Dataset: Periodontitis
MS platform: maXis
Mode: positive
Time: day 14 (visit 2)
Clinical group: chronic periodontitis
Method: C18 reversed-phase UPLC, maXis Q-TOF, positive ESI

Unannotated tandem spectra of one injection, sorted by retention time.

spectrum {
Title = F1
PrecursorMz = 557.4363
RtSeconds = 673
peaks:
218.9098 <2>
240.9155 <3>
241.9123 <3>
244.8895 <4>
262.9015 <5>
281.8862 <4>
300.8975 <4>
352.3013 <5>
356.8629 <3>
400.8634 <2>
402.8435 <3>
538.3262 <4>
557.4361 <100>
}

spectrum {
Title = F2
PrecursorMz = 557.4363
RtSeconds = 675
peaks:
158.9688 <2>
198.2121 <2>
222.9069 <2>
240.9166 <2>
244.8976 <3>
300.8787 <2>
302.8844 <3>
312.8918 <2>
382.8364 <3>
420.8161 <2>
478.8336 <3>
557.4357 <100>
}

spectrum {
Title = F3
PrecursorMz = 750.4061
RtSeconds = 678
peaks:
120.9711 <7>
123.1186 <10>
184.0713 <34>
185.0765 <7>
186.0858 <8>
361.2733 <6>
577.5153 <18>
578.5193 <12>
694.3583 <10>
695.3148 <6>
709.3792 <100>
710.3735 <37>
711.3790 <60>
712.3784 <20>
746.5112 <13>
746.6085 <14>
747.5640 <11>
748.4882 <10>
}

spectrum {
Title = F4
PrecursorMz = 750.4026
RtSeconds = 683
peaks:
184.0731 <15>
194.9951 <6>
313.2899 <7>
372.7238 <6>
525.3383 <5>
577.5189 <6>
618.5756 <7>
693.3484 <12>
695.3572 <6>
709.3795 <100>
710.3781 <33>
711.2562 <6>
711.3809 <39>
712.3812 <26>
713.3661 <7>
746.5844 <10>
747.5238 <6>
748.5479 <6>
}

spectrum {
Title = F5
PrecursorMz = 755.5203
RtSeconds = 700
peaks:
123.1164 <6>
146.9810 <5>
195.0039 <14>
279.2917 <7>
366.2140 <7>
490.8412 <6>
616.4900 <6>
617.5109 <9>
618.5088 <7>
695.3486 <13>
696.3481 <6>
709.3694 <6>
710.3817 <26>
711.3831 <100>
712.3851 <67>
713.3860 <16>
714.3933 <10>
753.5770 <9>
}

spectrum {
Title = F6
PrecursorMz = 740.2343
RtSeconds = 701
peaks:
184.0708 <12>
241.1994 <7>
375.0281 <10>
415.1115 <9>
431.0850 <12>
433.0791 <12>
433.1320 <9>
449.1003 <21>
450.1007 <11>
451.0970 <8>
699.2109 <100>
700.2111 <54>
701.2101 <63>
702.2085 <35>
703.2162 <10>
737.5054 <7>
737.6165 <10>
738.5476 <6>
}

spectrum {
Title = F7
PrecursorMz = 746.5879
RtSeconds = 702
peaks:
184.0737 <20>
195.0045 <7>
349.0312 <6>
418.1099 <7>
433.0921 <7>
451.0901 <6>
452.0935 <7>
645.1386 <6>
686.1624 <6>
694.3695 <6>
701.2171 <14>
701.2772 <6>
702.2138 <28>
703.2103 <18>
709.3792 <100>
710.3810 <25>
711.3788 <13>
744.5837 <13>
}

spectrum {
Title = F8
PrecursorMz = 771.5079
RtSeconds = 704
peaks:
108.0782 <8>
109.1032 <8>
184.0738 <71>
195.0041 <100>
196.0043 <7>
198.9726 <7>
313.2777 <7>
416.2124 <8>
473.0824 <10>
480.8282 <10>
577.5202 <14>
578.5191 <9>
618.4027 <8>
657.7906 <10>
768.4930 <8>
768.5776 <11>
769.5623 <10>
771.5107 <25>
}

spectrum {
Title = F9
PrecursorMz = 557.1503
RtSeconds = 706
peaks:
158.9612 <5>
222.9006 <8>
240.9216 <11>
308.9104 <7>
400.8475 <5>
555.4268 <5>
557.1549 <100>
}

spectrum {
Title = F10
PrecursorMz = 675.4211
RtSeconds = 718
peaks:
130.9926 <4>
184.0747 <3>
185.0769 <4>
261.2892 <4>
305.1388 <4>
422.8433 <3>
520.7686 <4>
569.2919 <4>
654.9139 <4>
671.5445 <3>
672.5294 <3>
673.4266 <4>
673.5048 <3>
673.6107 <3>
675.4252 <100>
}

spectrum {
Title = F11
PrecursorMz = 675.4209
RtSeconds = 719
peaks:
172.1117 <3>
184.0692 <3>
199.1238 <4>
226.9496 <3>
263.1291 <3>
382.8022 <3>
382.8543 <4>
419.1724 <5>
542.3488 <2>
666.9828 <3>
673.5031 <5>
675.4230 <100>
}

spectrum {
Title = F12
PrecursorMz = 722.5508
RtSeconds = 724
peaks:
146.9825 <7>
158.9688 <3>
184.0746 <7>
268.2622 <5>
279.2729 <4>
353.2242 <4>
540.4853 <4>
591.4875 <4>
657.7477 <6>
683.2434 <6>
685.4120 <4>
719.4520 <4>
720.1349 <3>
722.5532 <100>
}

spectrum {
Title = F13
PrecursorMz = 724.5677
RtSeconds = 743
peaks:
123.1158 <7>
127.1169 <5>
129.9864 <7>
146.9901 <9>
195.0078 <4>
313.2701 <5>
390.2928 <5>
441.2309 <6>
556.7690 <7>
560.8056 <6>
667.4811 <4>
685.4288 <16>
686.4389 <11>
724.5709 <100>
}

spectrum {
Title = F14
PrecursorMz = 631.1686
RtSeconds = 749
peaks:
151.1342 <8>
158.9646 <22>
226.9565 <7>
362.9295 <5>
430.9090 <8>
546.7747 <6>
628.3822 <8>
629.4856 <10>
631.1688 <100>
}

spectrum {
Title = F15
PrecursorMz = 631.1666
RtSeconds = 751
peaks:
226.9525 <6>
362.9318 <13>
520.7478 <9>
631.1650 <100>
}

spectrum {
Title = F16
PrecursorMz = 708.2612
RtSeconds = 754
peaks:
299.0244 <6>
315.0566 <5>
333.0671 <5>
415.1077 <6>
433.1213 <6>
611.1740 <6>
651.2059 <28>
652.2069 <15>
653.2049 <19>
654.2075 <6>
667.2370 <100>
667.7381 <17>
668.2394 <51>
668.7375 <15>
669.2314 <61>
670.2325 <21>
671.2163 <8>
708.2617 <30>
}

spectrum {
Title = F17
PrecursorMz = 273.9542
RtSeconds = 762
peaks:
140.9176 <33>
158.9276 <66>
170.9293 <13>
176.9351 <14>
186.9206 <18>
198.9374 <11>
205.9273 <10>
207.8983 <8>
209.9420 <8>
214.9202 <100>
215.9298 <9>
217.9261 <10>
232.9275 <60>
244.9454 <14>
250.9382 <49>
251.9634 <13>
270.8778 <8>
273.9567 <8>
}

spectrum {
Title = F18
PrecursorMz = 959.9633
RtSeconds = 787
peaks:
622.2555 <8>
727.0176 <6>
823.0557 <6>
863.0743 <7>
940.9455 <4>
959.9588 <100>
}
